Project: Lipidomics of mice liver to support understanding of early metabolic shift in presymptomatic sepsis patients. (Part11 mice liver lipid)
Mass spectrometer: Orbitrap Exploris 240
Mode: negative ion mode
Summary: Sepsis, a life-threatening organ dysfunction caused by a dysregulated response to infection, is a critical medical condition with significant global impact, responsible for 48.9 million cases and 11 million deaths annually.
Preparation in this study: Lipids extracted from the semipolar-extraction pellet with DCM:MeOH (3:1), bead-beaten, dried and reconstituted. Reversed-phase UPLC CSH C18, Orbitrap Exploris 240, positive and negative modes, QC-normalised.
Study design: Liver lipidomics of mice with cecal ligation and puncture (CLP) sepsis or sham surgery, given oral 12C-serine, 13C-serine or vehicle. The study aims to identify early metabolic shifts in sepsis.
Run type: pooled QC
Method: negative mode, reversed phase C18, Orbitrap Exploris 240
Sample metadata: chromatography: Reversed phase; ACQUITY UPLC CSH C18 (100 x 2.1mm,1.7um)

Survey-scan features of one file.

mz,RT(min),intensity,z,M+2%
692.620,14.11,2.1e5,-,-
1184.199,14.11,1.8e5,-,-
954.123,14.11,1.7e5,1,-
1403.125,14.11,1.6e5,1,-
1098.202,14.12,1.5e6,1,-
1151.189,14.12,1.4e6,1,-
1229.205,14.12,1.2e6,1,107
652.588,14.12,7.1e5,1,-
936.112,14.12,4.1e5,1,59
642.559,14.12,3.0e5,-,-
1225.221,14.12,2.6e5,1,75
1343.161,14.12,2.5e5,1,-
1174.199,14.12,2.4e5,-,-
210.950,14.12,1.8e5,-,-
493.241,14.12,1.7e5,-,-
1139.242,14.13,6.8e5,1,96
1345.161,14.13,5.0e5,1,65
1321.255,14.14,6.7e5,-,-
1180.191,14.14,5.4e5,-,-
996.077,14.14,4.8e5,-,-
995.077,14.14,4.3e5,-,-
1372.176,14.14,4.2e5,1,49
389.077,14.14,3.8e5,-,-
221.025,14.14,3.6e5,-,-
1323.252,14.14,3.2e5,-,-
842.672,14.14,3.0e5,1,-
1243.237,14.15,9.9e5,1,70
1241.236,14.15,5.3e5,1,-
1285.194,14.15,4.5e5,1,61
1283.194,14.15,2.8e5,1,-
1421.175,14.15,2.0e5,-,-
256.955,14.15,1.9e5,-,-
1041.084,14.15,1.8e5,1,-
1362.213,14.16,2.9e5,1,99
611.133,14.16,2.8e5,1,-
521.082,14.17,1.2e6,1,29
1143.205,14.17,4.0e5,1,107
1412.211,14.17,3.1e5,-,-
1012.200,14.17,2.5e5,-,-
1071.167,14.17,2.5e5,1,103
1267.227,14.18,1.6e6,-,-
1101.191,14.18,9.4e5,1,30
1056.245,14.18,8.8e5,1,-
1145.097,14.18,8.7e5,1,85
1270.229,14.18,6.3e5,1,-
1427.117,14.18,3.9e5,-,-
1009.130,14.18,3.6e5,1,-
1403.192,14.18,3.4e5,1,-
1191.102,14.18,2.6e5,-,-
1315.200,14.18,2.6e5,-,-
729.177,14.18,2.6e5,-,-
1355.190,14.20,1.8e6,1,52
299.043,14.20,1.3e6,-,-
203.087,14.20,1.3e6,-,-
1099.272,14.20,1.2e6,1,94
1336.303,14.20,1.1e6,-,-
789.144,14.20,1.0e6,-,-
1429.118,14.20,7.1e5,-,-
952.234,14.20,6.9e5,1,-
791.143,14.20,6.2e5,-,-
1356.302,14.20,6.0e5,1,58
951.234,14.20,5.1e5,-,-
1192.099,14.20,3.9e5,1,70
593.122,14.20,3.8e5,-,-
1059.239,14.20,3.5e5,-,-
1432.124,14.20,3.0e5,-,-
803.195,14.20,2.9e5,-,-
372.901,14.20,2.7e5,-,-
227.494,14.20,2.6e5,-,-
1025.251,14.21,1.7e6,-,-
298.047,14.21,1.6e6,-,-
1347.324,14.21,1.5e6,1,-
1353.191,14.21,1.3e6,-,-
1323.117,14.21,1.1e6,1,59
1414.152,14.21,9.9e5,1,76
1321.538,14.21,8.6e5,1,-
1334.305,14.21,7.5e5,1,-
1322.496,14.21,6.8e5,1,-
1413.157,14.21,6.8e5,-,-
678.604,14.21,6.1e5,-,-
201.071,14.21,4.1e5,-,-
508.876,14.21,3.9e5,-,-
1355.303,14.21,3.7e5,-,-
330.838,14.21,3.2e5,-,-
330.588,14.21,3.1e5,2,-
671.100,14.21,3.1e5,-,-
1434.315,14.21,3.1e5,-,-
1473.125,14.21,2.7e5,1,-
1174.289,14.21,2.2e5,-,-
1442.278,14.21,2.2e5,-,-
877.212,14.21,1.9e5,-,-
461.116,14.22,9.4e5,-,-
445.084,14.22,8.0e5,1,-
1131.263,14.22,7.1e5,1,38
1435.308,14.22,6.1e5,1,86
1129.263,14.22,5.1e5,1,-
203.074,14.22,4.7e5,-,-
672.100,14.22,2.3e5,-,-
927.677,14.23,9.4e5,1,25
995.665,14.23,3.5e5,1,-
817.158,14.23,3.0e5,-,-
1041.215,14.23,2.7e5,-,-
819.156,14.23,1.8e5,-,-
1430.118,14.24,5.5e5,1,-
1063.652,14.24,2.8e5,-,-
1420.237,14.24,2.6e5,-,-
1453.259,14.24,2.5e5,1,-
1375.255,14.24,2.2e5,-,-
1443.253,14.25,3.1e5,1,-
1410.215,14.25,2.3e5,1,-
1212.257,14.25,1.9e5,-,-
641.107,14.25,1.6e5,-,-
1286.191,14.26,4.9e5,1,-
1243.241,14.26,3.3e5,1,76
1327.196,14.26,3.1e5,1,-
595.100,14.26,3.0e5,-,-
1180.175,14.26,2.9e5,-,-
685.542,14.26,2.1e5,-,-
1380.228,14.26,1.8e5,-,-
893.155,14.27,9.7e5,1,74
1363.208,14.27,5.8e5,-,-
1284.195,14.27,4.4e5,-,-
1143.207,14.27,3.3e5,-,-
1241.237,14.27,1.6e5,1,-
803.105,14.28,4.7e5,1,-
1146.203,14.28,3.5e5,1,-
311.169,14.28,3.3e5,-,-
1482.146,14.28,2.3e5,1,89
1325.202,14.28,2.2e5,-,-
806.104,14.28,1.8e5,-,-
1186.326,14.29,2.5e5,1,-
1405.121,14.29,2.1e5,1,75
1277.210,14.30,2.0e5,1,-
1307.275,14.33,6.7e5,1,-
1175.287,14.34,2.5e5,-,-
1376.254,14.35,1.9e5,1,82
210.950,14.35,1.7e5,-,-
256.955,14.36,1.8e5,-,-
341.049,14.36,1.6e5,-,-
705.597,14.37,1.1e6,1,16
1421.176,14.37,6.5e5,1,-
806.595,14.37,5.4e5,1,25
1343.162,14.37,3.4e5,-,-
762.576,14.37,3.2e5,1,-
1330.210,14.37,3.0e5,1,83
1385.273,14.37,2.9e5,1,67
646.612,14.37,2.0e5,-,-
493.242,14.37,2.0e5,-,-
1434.215,14.37,1.9e5,-,-
1495.178,14.37,1.9e5,1,-
299.002,14.37,1.9e5,-,-
771.478,14.37,1.8e5,1,63
791.537,14.37,1.6e5,-,-
1304.225,14.38,2.6e5,1,103
1366.193,14.38,2.0e5,-,-
781.507,14.38,2.0e5,1,-
734.591,14.39,6.1e5,1,-
856.688,14.39,5.4e5,1,-
679.582,14.39,3.0e5,1,-
249.978,14.39,2.1e5,-,-
1280.281,14.39,1.9e5,1,87
780.581,14.39,1.7e5,-,-
1344.162,14.40,5.0e5,1,108
1357.282,14.40,2.3e5,1,50
1225.225,14.41,4.7e5,1,70
1223.225,14.41,2.8e5,1,-
1326.195,14.41,2.2e5,-,-
1349.156,14.41,1.6e5,-,-
1097.201,14.42,1.7e6,-,-
1301.244,14.42,4.1e5,1,106
875.145,14.42,3.9e5,-,-
1265.139,14.42,2.8e5,1,-
1255.220,14.42,2.0e5,-,-
1475.213,14.42,1.8e5,-,-
1354.194,14.43,1.5e6,-,-
1368.153,14.43,9.2e5,1,101
1421.346,14.43,9.1e5,1,-
743.139,14.43,8.6e5,-,-
744.140,14.43,6.8e5,-,-
1193.235,14.43,5.6e5,-,-
876.146,14.43,4.0e5,1,-
582.880,14.43,3.4e5,-,-
1359.188,14.43,3.3e5,-,-
203.074,14.43,2.8e5,-,-
1263.141,14.43,2.5e5,-,-
644.851,14.43,2.4e5,-,-
803.196,14.43,2.3e5,-,-
504.864,14.43,2.2e5,-,-
1343.263,14.43,2.2e5,-,-
1448.237,14.43,1.7e5,-,-
1099.272,14.45,1.3e6,1,94
1457.204,14.45,1.0e6,1,-
298.046,14.45,9.6e5,-,-
378.918,14.45,8.2e5,-,-
1408.324,14.45,7.2e5,1,-
1174.292,14.45,7.0e5,1,80
1367.152,14.45,6.7e5,-,-
1398.572,14.45,6.3e5,-,-
1173.290,14.45,5.9e5,-,-
299.043,14.45,5.4e5,-,-
